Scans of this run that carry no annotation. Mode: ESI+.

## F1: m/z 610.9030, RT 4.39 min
<mz>80.0524 89.0571 102.0658 124.0780 133.0838 144.0744 146.0902 155.0957 166.0862 168.1049 177.1087 188.1003 210.1131 221.1345</mz>
<rel_int>306 984 294 399 956 356 227 185 381 174 999 323 245 345</rel_int>

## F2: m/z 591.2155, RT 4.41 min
<mz>80.0527 87.0415 89.0574 102.0657 124.0786 131.0673 133.0834 144.0750 146.0921 155.0964 168.1057 177.1098 199.1218 221.1345</mz>
<rel_int>206 122 799 410 508 103 999 108 337 202 176 555 153 180</rel_int>

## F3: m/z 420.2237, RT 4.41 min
<mz>166.0861 208.0949 235.1169 236.1292 249.1375 277.1323 280.1140 291.1696 295.1396 296.1395 303.1581 361.4211 401.3023 415.4388</mz>
<rel_int>440 121 149 142 187 142 118 198 999 184 333 118 128 170</rel_int>

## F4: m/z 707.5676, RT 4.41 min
<mz>87.0412 89.0573 102.0660 117.0891 124.0792 133.0827 146.0917 155.0973 168.1066 177.1098 199.1256 221.1362 243.1465 265.1610</mz>
<rel_int>204 735 167 179 298 999 265 188 179 638 166 183 130 155</rel_int>

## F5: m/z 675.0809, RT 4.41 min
<mz>87.0418 89.0580 102.0653 124.0791 133.0832 144.0740 146.0929 155.0995 166.0857 168.1052 177.1091 190.1136 199.1239 221.1351</mz>
<rel_int>217 999 301 289 896 149 278 182 150 166 833 136 143 272</rel_int>

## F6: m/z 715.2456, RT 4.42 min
<mz>80.0518 89.0576 102.0637 124.0790 133.0837 134.0895 146.0932 155.0958 168.1070 177.1094 188.1024 199.1228 212.1306 265.1637</mz>
<rel_int>149 788 114 344 999 139 334 296 216 740 155 117 125 156</rel_int>

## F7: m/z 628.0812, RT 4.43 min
<mz>80.0525 87.0423 89.0575 102.0663 117.0881 124.0786 133.0842 146.0927 155.0970 166.0895 177.1098 190.1171 199.1225 221.1349</mz>
<rel_int>184 150 795 373 139 359 999 311 302 118 659 137 164 201</rel_int>

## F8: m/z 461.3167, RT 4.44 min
<mz>139.0472 161.0024 184.0109 239.1467 257.1820 347.2162 372.9884 376.0806 381.0388 383.3483 391.4685 409.2699 443.2754 461.3115</mz>
<rel_int>104 104 107 104 101 104 104 111 171 111 98 139 101 999</rel_int>

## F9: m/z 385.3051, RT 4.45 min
<mz>159.1140 161.1286 175.1405 201.1574 208.1851 243.2029 253.9317 274.9423 290.0046 349.0866 349.2825 367.2467 382.0923 385.3054</mz>
<rel_int>142 205 107 107 129 113 113 134 105 97 110 105 100 999</rel_int>

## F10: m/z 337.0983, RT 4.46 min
<mz>146.0606 215.1159 233.2198 238.0385 251.0304 257.8887 263.1581 270.9454 274.9187 292.9287 298.2116 303.1347 323.0639 337.1029</mz>
<rel_int>78 64 75 70 89 86 67 62 91 67 97 75 86 999</rel_int>

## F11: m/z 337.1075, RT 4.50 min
<mz>77.0344 149.0952 165.0677 165.0881 197.0582 203.1069 205.0135 215.0713 248.9897 262.0409 281.1070 301.1757 319.1917 324.0435</mz>
<rel_int>459 573 671 933 491 999 475 557 508 557 459 459 802 655</rel_int>

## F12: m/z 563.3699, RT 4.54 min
<mz>89.0569 102.0627 133.0816 144.9308 166.0903 177.1091 188.1033 204.7700 221.1386 382.3508 401.0367 514.1399 561.2807 563.3683</mz>
<rel_int>104 73 71 46 59 97 69 44 72 45 48 60 116 999</rel_int>

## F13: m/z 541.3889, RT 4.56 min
<mz>89.0552 117.0884 133.0839 162.1098 175.1312 233.1759 274.1052 441.3284 442.3338 459.3432 498.0427 519.1480 534.2890 534.7980</mz>
<rel_int>157 567 160 561 311 210 148 999 392 120 114 114 154 114</rel_int>

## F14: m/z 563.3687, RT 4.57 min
<mz>89.0562 133.0876 142.9335 146.0947 177.0962 188.1010 198.0798 219.1104 222.7904 233.7805 493.2236 509.2564 561.2845 563.3696</mz>
<rel_int>86 68 67 36 35 47 46 33 33 39 36 35 76 999</rel_int>

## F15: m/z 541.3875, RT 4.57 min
<mz>89.0586 117.0903 162.1093 175.1324 177.1054 187.0739 291.2110 412.9953 414.9341 423.3284 441.3300 442.3297 459.3389 538.7172</mz>
<rel_int>132 168 999 320 126 112 143 115 152 149 719 199 331 157</rel_int>

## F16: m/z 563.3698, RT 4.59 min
<mz>124.0805 133.0552 133.0845 144.0737 180.1026 262.1173 272.1437 275.0184 282.1575 310.1979 439.4202 484.0628 561.2681 563.3724</mz>
<rel_int>68 76 81 51 56 47 55 51 47 44 52 47 106 999</rel_int>

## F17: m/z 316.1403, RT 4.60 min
<mz>124.0740 125.0798 149.0573 166.0847 178.0517 180.0985 181.1023 196.0624 204.0343 222.0431 240.0504 258.0473 303.1679 304.1687</mz>
<rel_int>111 53 215 77 49 999 155 44 81 134 224 60 351 69</rel_int>

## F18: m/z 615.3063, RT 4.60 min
<mz>89.0577 133.0827 146.0577 180.0983 188.0653 202.0812 303.1641 313.1474 314.1523 325.1459 326.1511 365.1374 490.2306 615.3062</mz>
<rel_int>87 68 58 132 80 350 160 801 97 297 87 62 79 999</rel_int>

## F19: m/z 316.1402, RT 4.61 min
<mz>120.0812 121.0872 124.0726 134.0952 149.0567 180.0986 181.1046 196.0646 222.0401 240.0541 258.0592 281.0840 303.1661 304.1702</mz>
<rel_int>129 90 143 104 150 999 233 78 311 327 296 59 409 89</rel_int>

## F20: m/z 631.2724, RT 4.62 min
<mz>124.0769 133.0841 177.1169 180.1010 236.0536 240.0467 329.1120 347.1231 348.1234 365.1328 383.1232 400.1223 506.1933 631.2726</mz>
<rel_int>188 197 92 198 121 101 129 423 96 266 114 96 115 999</rel_int>

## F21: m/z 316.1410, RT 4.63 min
<mz>120.0792 121.1041 124.0678 135.1041 149.0580 166.0809 178.0478 180.0992 181.1086 240.0535 241.0483 258.0640 291.1846 303.1662</mz>
<rel_int>87 85 113 110 318 122 74 999 145 232 117 74 81 412</rel_int>

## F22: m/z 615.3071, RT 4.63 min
<mz>177.1125 188.1082 202.0830 303.1649 313.1485 314.1543 325.1472 343.1623 395.2265 431.2456 493.1899 511.1963 529.2050 615.3116</mz>
<rel_int>129 116 323 222 767 179 268 100 223 132 198 275 125 999</rel_int>

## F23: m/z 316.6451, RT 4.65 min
<mz>117.9961 121.0837 124.0754 149.0563 178.0543 180.0730 180.1001 204.0303 222.0381 240.0546 246.1534 258.0605 259.0710 303.1630</mz>
<rel_int>62 62 189 398 82 111 999 76 100 133 103 133 84 215</rel_int>

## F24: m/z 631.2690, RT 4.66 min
<mz>89.0565 124.0788 146.0935 155.0968 190.1172 222.0380 240.0553 347.1207 348.1288 365.1295 366.1339 506.2025 508.1934 631.2674</mz>
<rel_int>63 110 59 52 53 94 52 323 62 182 61 59 55 999</rel_int>

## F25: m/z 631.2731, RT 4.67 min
<mz>89.0593 124.0780 180.1020 222.0412 248.8755 303.1665 329.1217 347.1224 365.1366 400.1270 401.1334 508.2080 509.2125 631.2721</mz>
<rel_int>67 90 49 51 47 105 42 296 191 92 59 69 44 999</rel_int>

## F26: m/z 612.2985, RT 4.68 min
<mz>89.0555 133.0840 146.0560 180.0982 202.0806 303.1673 304.1718 313.1471 325.1476 365.1299 395.2190 490.2207 511.1949 593.3287</mz>
<rel_int>243 207 267 601 916 800 224 999 899 211 234 257 299 257</rel_int>

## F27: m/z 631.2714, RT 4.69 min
<mz>89.0580 180.1004 240.0484 241.0463 254.0747 258.0645 303.1654 347.1258 348.1365 365.1347 400.1360 506.1866 508.2093 631.2742</mz>
<rel_int>68 68 90 61 60 57 86 290 62 373 58 90 112 999</rel_int>

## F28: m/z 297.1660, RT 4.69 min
<mz>124.0741 125.0802 126.0898 127.0914 131.0699 154.0742 165.0702 166.0835 180.1011 181.1024 210.1129 235.1264 243.0176 271.1424</mz>
<rel_int>268 527 760 233 386 769 155 999 536 141 132 513 121 155</rel_int>

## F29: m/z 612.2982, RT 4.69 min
<mz>89.0607 102.0657 133.0842 148.0732 180.1011 190.9500 202.0819 303.1669 313.1487 325.1434 347.1212 414.2282 490.2272 511.1896</mz>
<rel_int>141 137 219 151 291 143 522 298 999 283 121 163 131 181</rel_int>

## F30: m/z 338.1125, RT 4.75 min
<mz>85.0203 87.0408 144.9919 180.1014 181.0962 182.9822 190.0792 191.1007 194.0644 222.0844 224.0553 224.9906 245.1396 249.9048</mz>
<rel_int>577 338 521 999 338 450 380 506 521 436 436 605 324 464</rel_int>

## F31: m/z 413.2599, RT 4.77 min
<mz>79.0532 159.1215 187.1363 216.0983 271.2291 287.0293 303.2059 324.2306 352.1545 366.8666 390.2690 397.2972 399.1060 413.2598</mz>
<rel_int>85 96 77 91 77 96 110 85 83 91 118 88 88 999</rel_int>

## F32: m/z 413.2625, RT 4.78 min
<mz>146.9981 207.0198 216.0956 240.9743 257.0363 260.9966 271.2202 316.1049 323.1447 388.8504 404.1246 406.6919 410.2977 413.2620</mz>
<rel_int>58 108 110 65 54 54 61 50 49 56 72 54 58 999</rel_int>

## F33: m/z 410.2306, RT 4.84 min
<mz>92.9843 183.0585 197.1912 341.9750 347.0029 355.0113 365.9408 368.0198 368.8786 371.6663 373.9806 375.9991 408.3037 410.2320</mz>
<rel_int>236 252 228 236 276 236 276 341 268 244 260 244 244 999</rel_int>

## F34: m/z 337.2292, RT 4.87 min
<mz>105.0323 124.0741 135.0199 179.0581 194.9414 211.0595 245.0942 265.1594 291.0150 308.1318 316.8495 317.0355 319.6823 337.2289</mz>
<rel_int>96 100 100 135 112 131 174 100 100 139 112 108 100 999</rel_int>

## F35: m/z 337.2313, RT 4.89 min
<mz>135.0024 136.0478 147.1149 158.0098 180.1003 207.0333 217.0708 257.0587 258.9515 265.0674 307.1787 324.0680 325.2022 337.2292</mz>
<rel_int>482 224 284 250 301 224 344 276 224 250 241 241 370 999</rel_int>

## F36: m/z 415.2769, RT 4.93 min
<mz>83.0861 138.0638 163.1508 199.1477 203.1864 213.1679 221.1171 240.2253 357.2822 358.2754 364.0370 404.2608 413.2587 415.2757</mz>
<rel_int>75 110 110 67 75 85 70 65 329 102 85 70 999 376</rel_int>

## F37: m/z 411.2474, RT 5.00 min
<mz>99.0792 122.0928 132.9222 195.0210 231.9627 271.2272 301.9085 337.2151 380.3181 387.9957 388.0602 395.8567 409.2638 411.2454</mz>
<rel_int>41 40 40 38 38 54 56 54 48 38 49 51 51 999</rel_int>

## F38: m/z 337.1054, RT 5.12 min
<mz>85.0288 99.9841 152.9510 167.0218 177.0406 185.1273 195.0987 252.8726 266.9149 275.2356 278.0256 313.9852 331.1370 332.9526</mz>
<rel_int>423 423 461 500 346 538 442 384 730 384 423 384 999 442</rel_int>

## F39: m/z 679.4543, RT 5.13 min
<mz>130.0591 212.1246 221.1338 423.2257 474.2382 564.9866 586.4210 609.3030 638.6500 638.8090 642.0165 657.3256 676.9618 679.4521</mz>
<rel_int>32 33 30 38 36 37 38 35 34 31 31 37 31 999</rel_int>

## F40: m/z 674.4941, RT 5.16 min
<mz>91.0394 117.0855 184.0638 194.0019 199.1281 216.9984 241.9776 291.2231 325.9618 480.9980 514.3752 622.0424 632.0404 650.8965</mz>
<rel_int>509 509 509 509 509 509 890 636 763 908 545 690 999 599</rel_int>

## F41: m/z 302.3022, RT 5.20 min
<mz>78.9157 114.9598 138.0523 237.0175 240.2431 240.9544 245.0328 258.1043 265.1442 271.3179 284.2991 284.8785 300.2382 302.2996</mz>
<rel_int>65 65 103 79 72 65 74 84 86 96 72 67 60 999</rel_int>

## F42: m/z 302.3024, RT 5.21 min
<mz>88.0396 88.0758 148.8995 161.1353 177.0081 190.9577 230.9199 241.0005 256.8917 268.8916 273.0374 282.2858 284.2888 302.3033</mz>
<rel_int>122 98 88 115 74 84 81 111 125 81 78 108 78 999</rel_int>

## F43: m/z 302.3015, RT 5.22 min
<mz>113.0561 155.0643 163.1577 166.0794 240.8852 243.9149 264.9301 272.1581 276.9706 279.1411 291.0248 297.8452 300.2770 302.3007</mz>
<rel_int>162 77 90 64 64 64 82 87 64 64 77 80 56 999</rel_int>

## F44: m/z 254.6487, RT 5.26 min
<mz>93.0682 109.1029 123.0414 137.0569 171.0820 175.0897 177.0852 184.0887 199.0661 203.0612 216.1214 225.1277 234.1366 243.1348</mz>
<rel_int>257 399 316 211 330 229 220 312 211 215 312 834 999 298</rel_int>

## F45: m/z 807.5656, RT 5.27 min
<mz>357.2755 413.2637 414.2659 415.2776 416.2834 417.2786 433.2897 434.2843 449.2634 608.4210 608.9059 805.5460 807.5620</mz>
<rel_int>39 999 237 681 280 37 145 74 36 34 55 47 135</rel_int>

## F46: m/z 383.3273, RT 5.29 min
<mz>95.0845 121.0995 153.1247 181.1606 243.2036 253.1932 273.1914 312.2780 327.0648 337.8787 360.7262 370.1718 381.2393 383.3271</mz>
<rel_int>211 180 136 119 122 150 126 139 126 116 116 150 238 999</rel_int>

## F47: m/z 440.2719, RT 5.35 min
<mz>136.0790 139.1380 159.9222 216.0575 217.1097 240.1067 268.2626 299.2551 300.2549 318.6561 386.1478 408.8098 438.1956 438.3076</mz>
<rel_int>62 60 70 58 87 72 134 999 284 82 64 62 200 161</rel_int>

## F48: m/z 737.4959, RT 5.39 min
<mz>115.9644 155.0956 168.8605 177.1109 184.0602 184.0825 228.0433 268.9954 315.8838 350.9515 643.3802 680.5457 735.3181 737.4926</mz>
<rel_int>99 116 106 113 123 116 96 130 133 127 110 157 123 999</rel_int>

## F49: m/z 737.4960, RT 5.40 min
<mz>184.0678 243.0480 356.9209 439.6936 491.2139 596.4104 630.4526 636.9744 679.6835 682.8768 684.7462 688.1802 734.5560 737.4928</mz>
<rel_int>44 53 57 53 71 49 42 40 42 81 42 47 62 999</rel_int>

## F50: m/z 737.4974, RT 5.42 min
<mz>89.0593 163.0890 184.0721 188.9202 191.1217 196.0553 262.2475 271.2127 342.9417 457.3135 540.8073 565.6277 688.0344 737.4990</mz>
<rel_int>24 24 36 25 27 25 24 26 22 22 23 28 22 999</rel_int>

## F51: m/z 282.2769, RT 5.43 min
<mz>135.1170 149.1179 156.9596 193.9060 200.0071 215.0592 223.2021 227.1923 238.7853 249.1170 251.1285 258.9803 264.2693 282.2758</mz>
<rel_int>46 54 44 42 68 64 42 82 56 64 48 50 42 999</rel_int>

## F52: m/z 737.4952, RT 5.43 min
<mz>99.9848 133.0877 175.1349 183.9934 184.0638 341.1151 500.2404 542.6872 549.2765 592.5509 644.9948 659.9589 694.9983 737.4969</mz>
<rel_int>34 36 41 40 48 38 36 32 31 38 35 32 35 999</rel_int>

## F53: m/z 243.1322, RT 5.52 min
<mz>81.0690 85.1172 115.9995 121.0276 125.0929 180.0003 185.0408 194.9523 197.0144 203.0823 203.1165 207.0898 219.8774 243.1340</mz>
<rel_int>83 80 80 101 89 74 101 77 62 62 95 62 101 999</rel_int>

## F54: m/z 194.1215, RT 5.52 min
<mz>83.0819 135.0398 136.0038 136.0488 139.1101 149.0548 151.9336 151.9900 160.9935 178.0121 181.0121 185.0441 188.9427 188.9992</mz>
<rel_int>845 794 513 769 615 615 615 999 973 615 692 871 641 487</rel_int>

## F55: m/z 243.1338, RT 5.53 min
<mz>114.9714 161.1078 197.0548 204.1073 214.9498 224.1168 225.1819 231.0445 243.1335</mz>
<rel_int>83 77 61 120 67 116 70 61 999</rel_int>

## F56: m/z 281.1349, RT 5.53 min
<mz>84.0529 88.0367 97.0640 113.0608 133.0663 136.9299 152.0174 182.0859 190.9641 215.1042 228.9715 254.1459 277.0129 278.1431</mz>
<rel_int>217 217 279 225 999 225 209 302 333 225 395 240 310 279</rel_int>

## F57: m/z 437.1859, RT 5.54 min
<mz>99.9871 111.1165 151.0781 165.0841 199.9988 216.0460 233.9274 268.2653 299.2566 300.2608 308.1187 399.3294 415.0074 422.2650</mz>
<rel_int>56 46 51 49 62 70 52 160 999 165 46 62 56 121</rel_int>

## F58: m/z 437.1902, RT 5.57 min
<mz>172.9478 216.0621 268.2623 269.2693 285.2570 299.1728 299.2567 300.2591 379.2238 388.1796 407.2246 422.2630 423.6749 437.1880</mz>
<rel_int>32 43 93 35 35 55 999 68 40 34 31 166 31 85</rel_int>

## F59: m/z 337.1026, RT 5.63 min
<mz>117.0699 136.0055 137.0865 147.1117 188.9682 198.8522 232.9699 283.1751 312.9094 313.1983 330.0212 335.1556 335.2083 337.1005</mz>
<rel_int>47 47 75 43 45 43 49 43 45 43 62 54 54 999</rel_int>

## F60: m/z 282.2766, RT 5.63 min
<mz>88.0400 121.0985 136.9304 138.9371 154.9429 160.9820 172.9493 190.9622 210.9635 252.2677 264.2704 264.9311 268.9069 282.2771</mz>
<rel_int>80 70 178 86 80 80 242 64 70 245 67 83 92 999</rel_int>

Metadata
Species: Homo sapiens
Mass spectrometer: impact
Method: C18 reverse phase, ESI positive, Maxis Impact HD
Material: feces
Extract: ethanol-water (9:1)
Time: day 6
Clinical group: healthy
Data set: Malawi Legume Study
Accession: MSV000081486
